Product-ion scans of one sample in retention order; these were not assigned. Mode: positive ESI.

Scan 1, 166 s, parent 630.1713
85.029  17, 129.054  9, 147.066  8,
153.019  34, 177.056  20, 189.027  6,
202.011  7, 303.087  100, 304.089  14,
307.997  6, 331.097  14, 341.028  15,
345.096  7, 359.041  16, 377.058  15,
395.067  10, 401.081  9, 431.135  7,
449.144  11, 465.139  16, 476.118  72,
630.171  57

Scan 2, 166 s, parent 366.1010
129.054  30, 153.016  25, 158.998  17,
177.055  44, 185.012  12, 189.009  13,
201.007  24, 203.022  22, 207.044  12,
219.014  55, 232.056  12, 235.999  14,
237.025  49, 303.037  13, 303.084  100,
304.086  30, 325.074  94, 326.005  14,
326.073  26, 334.080  89, 343.085  56,
344.019  14

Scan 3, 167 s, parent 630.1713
85.031  7, 124.989  7, 153.016  29,
177.055  23, 195.025  8, 219.016  12,
269.040  8, 303.088  100, 304.086  22,
305.095  12, 325.075  19, 331.099  18,
341.033  11, 359.041  19, 377.055  26,
378.056  9, 431.133  7, 449.142  19,
465.141  26, 476.118  71, 611.207  10,
630.175  72

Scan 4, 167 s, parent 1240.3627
147.066  6, 221.049  4, 261.030  6,
303.088  67, 304.083  14, 359.039  8,
432.136  5, 449.139  10, 465.120  7,
476.114  4, 483.104  5, 487.129  6,
521.094  5, 611.196  22, 630.167  5,
633.178  100, 634.180  16, 635.202  5,
667.158  17, 685.158  8, 935.268  7,
935.777  6

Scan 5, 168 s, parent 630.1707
85.029  21, 153.019  30, 177.054  17,
237.014  15, 269.031  16, 301.073  19,
303.089  90, 304.097  23, 331.097  44,
359.022  16, 377.047  16, 401.077  27,
449.135  22, 450.145  16, 455.176  16,
465.145  30, 471.522  18, 475.110  20,
476.109  35, 477.121  19, 611.187  17,
630.173  100

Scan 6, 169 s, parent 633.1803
129.044  8, 177.048  19, 201.011  7,
237.025  7, 265.063  7, 299.054  14,
303.079  19, 304.049  7, 304.090  7,
307.977  8, 323.049  13, 331.094  14,
360.017  6, 394.053  10, 441.002  8,
460.497  7, 465.727  9, 475.156  7,
476.116  10, 613.199  7, 631.167  76,
633.184  100

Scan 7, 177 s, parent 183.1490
84.962  4, 99.082  7, 100.959  5,
105.033  6, 113.975  8, 121.064  7,
128.020  6, 130.966  6, 141.957  16,
142.966  6, 143.972  4, 149.056  11,
156.141  28, 158.060  6, 159.969  100,
163.937  6, 166.046  6, 178.119  6,
179.025  7, 180.006  6, 180.068  7,
183.146  51

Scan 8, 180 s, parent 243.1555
127.013  5, 158.949  11, 177.039  22,
193.037  9, 200.982  8, 217.990  8,
228.060  12, 230.974  8, 233.929  9,
235.025  9, 243.158  100

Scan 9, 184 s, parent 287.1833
81.066  7, 95.004  11, 111.076  8,
145.018  7, 158.995  7, 167.020  6,
167.914  4, 179.001  10, 198.017  10,
250.119  10, 283.012  5, 285.302  7,
287.184  100

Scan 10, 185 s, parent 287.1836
147.078  5, 172.942  5, 177.054  19,
177.864  7, 197.009  7, 213.019  7,
224.055  7, 258.064  8, 268.927  9,
269.164  8, 282.903  6, 285.160  5,
287.183  100

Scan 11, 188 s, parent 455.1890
161.095  8, 164.952  9, 166.857  5,
177.055  11, 201.165  10, 268.047  8,
290.908  8, 309.139  9, 310.946  10,
329.174  6, 335.103  8, 365.109  6,
369.151  58, 370.154  26, 386.054  8,
395.059  12, 408.915  6, 447.124  9,
455.196  100

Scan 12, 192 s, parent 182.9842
81.071  14, 102.944  5, 114.045  14,
116.002  10, 139.108  12, 140.048  9,
141.959  16, 142.960  11, 147.039  12,
152.076  9, 159.001  18, 159.946  16,
159.968  100, 161.972  8, 165.055  13,
168.060  14, 177.010  5, 177.965  6,
180.024  11

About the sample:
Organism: Citrus sinensis
Instrument: maXis 4G
Extract: ethanol (100%)
Material: leaf
Title: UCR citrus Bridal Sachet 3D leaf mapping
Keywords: citrus, orange, HLB, greening, leaf
Accession: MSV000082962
